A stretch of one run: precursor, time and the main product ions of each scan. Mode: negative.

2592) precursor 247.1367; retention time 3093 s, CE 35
m/e	Relative intensity
229.201	100
231.138	3
122.044	1
203.245	1

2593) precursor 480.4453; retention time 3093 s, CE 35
m/e	Relative intensity
434.231	100
331.056	58
412.460	45
281.021	44
384.271	39
465.019	39
385.276	34
421.196	26
435.061	24
461.022	20
293.998	19
463.470	19
462.256	19
460.036	19
441.525	17
406.792	16
419.723	16
241.269	11
436.391	10
432.164	9
380.086	9
401.419	9

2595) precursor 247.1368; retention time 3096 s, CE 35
m/e	Relative intensity
229.166	100
231.120	4
203.054	2

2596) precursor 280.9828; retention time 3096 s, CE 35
m/e	Relative intensity
237.007	100
265.145	97
263.107	85
235.144	38
96.871	9
153.195	6
223.251	6
236.033	5
201.189	5
212.816	4
225.246	2
246.891	2
237.820	2
192.103	2
197.161	1
261.249	1

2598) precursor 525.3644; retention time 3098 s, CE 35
m/e	Relative intensity
339.314	100
186.174	16
456.907	10
506.914	7
426.202	4
469.244	4
241.261	3
478.788	3
463.995	3
489.456	2
481.066	2
437.430	2
406.778	2
454.102	2
505.709	2
412.930	1
503.378	1
450.714	1
499.370	1
484.857	1
429.421	1
396.957	1

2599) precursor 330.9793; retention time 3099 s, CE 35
m/e	Relative intensity
313.135	100
285.041	22
269.234	21
235.000	14
286.904	12
310.969	9
259.179	8
302.164	5
295.169	5
273.265	4
200.973	4
315.338	3
292.689	2
303.189	2
251.259	2
304.858	2
158.984	2
301.177	2
256.881	2
207.199	1
264.924	1
291.202	1

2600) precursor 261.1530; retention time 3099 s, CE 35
m/e	Relative intensity
243.225	100
217.107	4
192.906	2
245.114	2
187.041	2

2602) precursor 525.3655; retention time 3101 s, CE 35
m/e	Relative intensity
339.418	100
479.078	7
473.059	7
505.152	6
186.227	6
502.236	5
506.786	4
451.249	2
395.070	2
480.944	2
507.388	2
293.224	2
457.757	2
325.273	2
434.872	2
237.255	2
337.071	1
243.220	1
457.043	1
515.789	1
456.289	1
305.117	1

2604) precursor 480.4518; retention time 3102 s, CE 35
m/e	Relative intensity
434.270	100
331.142	70
461.969	61
462.867	28
281.060	23
437.952	21
437.171	19
390.057	17
352.135	16
411.993	16
446.382	15
375.965	14
453.467	14
400.099	12
451.902	11
417.942	8
332.319	8
291.303	8
168.845	7
277.916	7
444.362	7
219.164	6

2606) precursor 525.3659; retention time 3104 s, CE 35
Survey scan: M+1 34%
m/e	Relative intensity
339.263	100
186.172	18
480.928	17
479.055	11
506.468	7
504.896	4
516.538	4
321.278	4
356.021	3
482.012	3
491.396	2
507.070	2
320.277	2
451.493	2
462.079	2
335.056	2
325.176	2
322.231	2
398.972	1
338.185	1
497.185	1
359.185	1

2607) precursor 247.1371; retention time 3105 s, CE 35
m/e	Relative intensity
229.186	100
203.075	4

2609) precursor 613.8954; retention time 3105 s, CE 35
m/e	Relative intensity
569.756	100
553.430	76
554.950	75
568.101	65
596.191	64
583.766	59
587.032	44
520.737	40
594.186	37
604.882	35
503.397	34
585.713	30
550.081	29
559.417	27
497.168	18

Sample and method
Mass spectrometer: LTQ-FT (Thermo Fisher Scientific)
Sample: blank injection
Data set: LC-MS analysis of parsley
